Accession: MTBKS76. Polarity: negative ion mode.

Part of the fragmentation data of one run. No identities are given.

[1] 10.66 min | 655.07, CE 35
strong (>30%): 448.77
medium (5-30%): 416.78
weak (<5%): 622.51 449.81 384.78 330.83 298.89

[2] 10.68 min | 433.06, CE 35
strong (>30%): 400.85
medium (5-30%): 401.96 368.93 204.93
weak (<5%): 226.97 173.00

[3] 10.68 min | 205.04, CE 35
strong (>30%): 172.82 110.94
medium (5-30%): 142.96
weak (<5%): 173.93 112.04

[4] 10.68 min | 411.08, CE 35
strong (>30%): 204.87
medium (5-30%): 172.89
weak (<5%): 364.90 363.53 313.77

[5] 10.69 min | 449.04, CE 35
strong (>30%): 416.75 204.99
medium (5-30%): 417.84 414.87 384.72
weak (<5%): 330.82 298.93 206.07 172.96

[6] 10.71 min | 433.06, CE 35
strong (>30%): 400.84 204.91
medium (5-30%): 401.94 368.90
weak (<5%): 226.95 205.92 172.98

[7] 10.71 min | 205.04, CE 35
strong (>30%): 172.86 110.95
medium (5-30%): 173.94 142.92 111.91

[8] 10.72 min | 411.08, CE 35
strong (>30%): 205.00
medium (5-30%): 366.76 172.94
weak (<5%): 365.85 364.79 363.78 313.86 292.78

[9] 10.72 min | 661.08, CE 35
strong (>30%): 599.33 454.91
medium (5-30%): 601.38 600.36 432.89
weak (<5%): 628.60 456.07 422.89

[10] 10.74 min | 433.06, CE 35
strong (>30%): 400.91 204.98
medium (5-30%): 401.97 226.86 206.07 172.82
weak (<5%): 414.96 370.97

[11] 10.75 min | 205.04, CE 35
strong (>30%): 172.90 111.00
medium (5-30%): 174.04 142.96
weak (<5%): 111.97

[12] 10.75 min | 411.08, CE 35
strong (>30%): 205.02
medium (5-30%): 365.89 313.85
weak (<5%): 378.11 364.93 293.00 172.94

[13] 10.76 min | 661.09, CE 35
strong (>30%): 599.30 454.89
medium (5-30%): 600.29 432.99
weak (<5%): 601.40 455.93 423.10

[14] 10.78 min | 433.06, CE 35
strong (>30%): 400.92 204.94
medium (5-30%): 402.02 206.06 172.95
weak (<5%): 414.93 226.94

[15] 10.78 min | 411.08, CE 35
strong (>30%): 204.91
medium (5-30%): 313.80
weak (<5%): 391.58 367.90 366.85 365.88 365.01 363.73 323.91 319.97 292.98 173.07

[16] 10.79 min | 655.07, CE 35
strong (>30%): 448.84
medium (5-30%): 449.92 416.88 330.83 212.94
weak (<5%): 622.98 298.87 256.68

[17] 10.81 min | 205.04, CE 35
strong (>30%): 172.88 110.90
medium (5-30%): 143.03 111.95
weak (<5%): 173.96

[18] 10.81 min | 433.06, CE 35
strong (>30%): 400.83 204.93
medium (5-30%): 402.08 205.93 172.98
weak (<5%): 414.90 370.80 226.90

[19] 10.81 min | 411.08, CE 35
strong (>30%): 205.04
weak (<5%): 366.89 365.91 364.90 363.86 319.97 313.94 274.98

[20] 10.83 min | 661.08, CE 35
strong (>30%): 599.32 454.92
medium (5-30%): 601.40 600.35 432.88
weak (<5%): 455.92

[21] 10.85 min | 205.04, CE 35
strong (>30%): 172.92 110.88
medium (5-30%): 143.00 111.94
weak (<5%): 173.97

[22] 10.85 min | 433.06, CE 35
strong (>30%): 400.87 204.92
medium (5-30%): 206.01 172.99
weak (<5%): 414.96 401.92 371.00 226.98

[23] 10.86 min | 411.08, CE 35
strong (>30%): 204.99
medium (5-30%): 366.71 365.79 320.05 313.93 274.94
weak (<5%): 392.87 367.76 364.83 363.64 342.98 324.75 292.81

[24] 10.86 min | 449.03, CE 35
strong (>30%): 204.98
medium (5-30%): 416.70 330.71 212.93 206.06
weak (<5%): 431.75 417.81 415.00 405.81 402.89 390.93 257.90 256.69 172.96

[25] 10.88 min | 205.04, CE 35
strong (>30%): 172.87 110.95
medium (5-30%): 142.97
weak (<5%): 173.84 111.94 86.91

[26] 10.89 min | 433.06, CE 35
strong (>30%): 400.86 204.94
medium (5-30%): 205.99 172.96
weak (<5%): 414.91 401.88 370.61 314.75 226.85

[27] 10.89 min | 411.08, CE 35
strong (>30%): 204.87
medium (5-30%): 391.90 391.15 367.77 366.73 365.81 364.81 363.77 325.86 321.53 319.90 313.97 313.36 274.93

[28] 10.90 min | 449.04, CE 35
strong (>30%): 416.79 204.99
medium (5-30%): 447.17 405.64 402.81 401.89 390.85 330.86 212.92 205.97
weak (<5%): 417.82 345.55 331.85 172.95

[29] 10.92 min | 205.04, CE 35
strong (>30%): 172.89 110.90
medium (5-30%): 142.89
weak (<5%): 173.94 130.84 112.00

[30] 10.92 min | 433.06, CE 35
strong (>30%): 400.93 204.99
medium (5-30%): 401.88 206.08 172.88
weak (<5%): 414.91 389.76 387.03 364.90 349.01 347.89 314.93 226.90 191.05

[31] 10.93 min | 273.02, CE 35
strong (>30%): 204.93
medium (5-30%): 240.81 205.89
weak (<5%): 226.93

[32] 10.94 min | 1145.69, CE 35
strong (>30%): 1041.05
medium (5-30%): 1105.85 1098.93 1098.23 1097.34 1081.74 1014.28 1011.14 938.36 936.25 935.42 820.17 760.61 537.02

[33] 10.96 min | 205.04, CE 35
strong (>30%): 172.87 110.87
medium (5-30%): 142.98
weak (<5%): 173.96 130.92 111.94

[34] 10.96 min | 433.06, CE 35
strong (>30%): 400.85 204.90
medium (5-30%): 402.00 389.86 387.79 386.89 370.80 364.88 348.79 347.80 226.92 207.08 190.98
weak (<5%): 173.01

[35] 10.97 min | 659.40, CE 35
strong (>30%): 600.31 599.33
weak (<5%): 612.95 611.83

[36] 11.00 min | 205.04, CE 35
strong (>30%): 172.84 110.89
medium (5-30%): 142.94
weak (<5%): 173.91 158.96 111.99

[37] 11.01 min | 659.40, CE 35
strong (>30%): 599.30
medium (5-30%): 600.42
weak (<5%): 612.63

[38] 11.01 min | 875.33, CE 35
strong (>30%): 828.90 727.79
medium (5-30%): 828.22 709.99 668.07 625.77

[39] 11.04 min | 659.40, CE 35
strong (>30%): 600.33 599.35
weak (<5%): 613.96 612.80

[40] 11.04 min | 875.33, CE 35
strong (>30%): 828.76 727.82
medium (5-30%): 709.98 668.13
weak (<5%): 827.20 810.52 625.70

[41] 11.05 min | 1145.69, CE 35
strong (>30%): 1041.19
medium (5-30%): 1125.81 1098.78 1098.16 1081.27 1080.47 1078.13 1020.96 992.86 939.18 805.55
weak (<5%): 1099.45 1075.49 953.75

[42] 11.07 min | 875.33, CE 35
strong (>30%): 828.89 727.80
medium (5-30%): 828.15 709.95 668.06
weak (<5%): 728.83 625.94

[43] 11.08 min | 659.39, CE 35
strong (>30%): 600.30 599.26
weak (<5%): 614.01 613.03 612.01

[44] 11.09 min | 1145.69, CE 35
strong (>30%): 1098.71 1041.12
medium (5-30%): 1099.34 1096.85 1085.77 1054.75 998.83 935.45 857.16
weak (<5%): 1125.47 1101.74 1081.51 1061.73 908.67

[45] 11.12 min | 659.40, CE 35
strong (>30%): 600.35 599.31
weak (<5%): 613.50 612.76 611.96

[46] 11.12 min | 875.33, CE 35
strong (>30%): 828.67 727.81
medium (5-30%): 709.94 668.25
weak (<5%): 651.13 625.85

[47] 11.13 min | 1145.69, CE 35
strong (>30%): 1098.80 1041.21
medium (5-30%): 1081.23 1078.56 1058.52 1040.03 1020.40 877.31 856.95 709.89
weak (<5%): 1127.45 900.19 527.19

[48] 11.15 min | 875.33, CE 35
strong (>30%): 828.69 727.81
medium (5-30%): 709.93 668.10
weak (<5%): 625.89

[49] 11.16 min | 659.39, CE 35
strong (>30%): 599.29
medium (5-30%): 600.26
weak (<5%): 613.48 612.64 600.89

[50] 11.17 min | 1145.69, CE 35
strong (>30%): 1041.22
medium (5-30%): 1128.24 1110.73 1101.46 1098.67 1085.93 1080.43 1061.05 935.96 912.86 877.60 857.41
weak (<5%): 1054.64 631.45

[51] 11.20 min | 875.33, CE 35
strong (>30%): 828.72 727.80
medium (5-30%): 827.98 709.97 668.11
weak (<5%): 625.78 524.78

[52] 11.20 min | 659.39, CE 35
strong (>30%): 600.32 599.34
weak (<5%): 613.76 612.95

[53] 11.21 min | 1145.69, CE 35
strong (>30%): 1098.93 1041.18
medium (5-30%): 1111.01 1080.92 1020.78 996.78 991.57 986.96 909.25 857.38
weak (<5%): 1015.59 922.74 864.48 851.20

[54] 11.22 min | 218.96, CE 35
strong (>30%): 160.85
weak (<5%): 174.90 161.85

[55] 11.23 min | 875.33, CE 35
strong (>30%): 828.74 727.84
medium (5-30%): 828.04 709.94 668.20
weak (<5%): 728.69 651.10 625.67

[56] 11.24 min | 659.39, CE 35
strong (>30%): 600.38 599.31
weak (<5%): 613.38 612.17 589.91

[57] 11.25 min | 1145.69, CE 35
strong (>30%): 1041.18
medium (5-30%): 1114.41 1099.32 1098.69 1081.34 1073.76 1013.32 935.94 886.35 863.58 857.36 430.88
weak (<5%): 1055.77 429.21

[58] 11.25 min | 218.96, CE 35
strong (>30%): 160.87
medium (5-30%): 161.84
weak (<5%): 174.98 172.92

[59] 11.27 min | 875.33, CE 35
strong (>30%): 828.69 727.89
medium (5-30%): 727.26 709.94 668.19
weak (<5%): 729.02 651.12 625.88

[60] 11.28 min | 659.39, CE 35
strong (>30%): 600.35 599.28
weak (<5%): 613.99
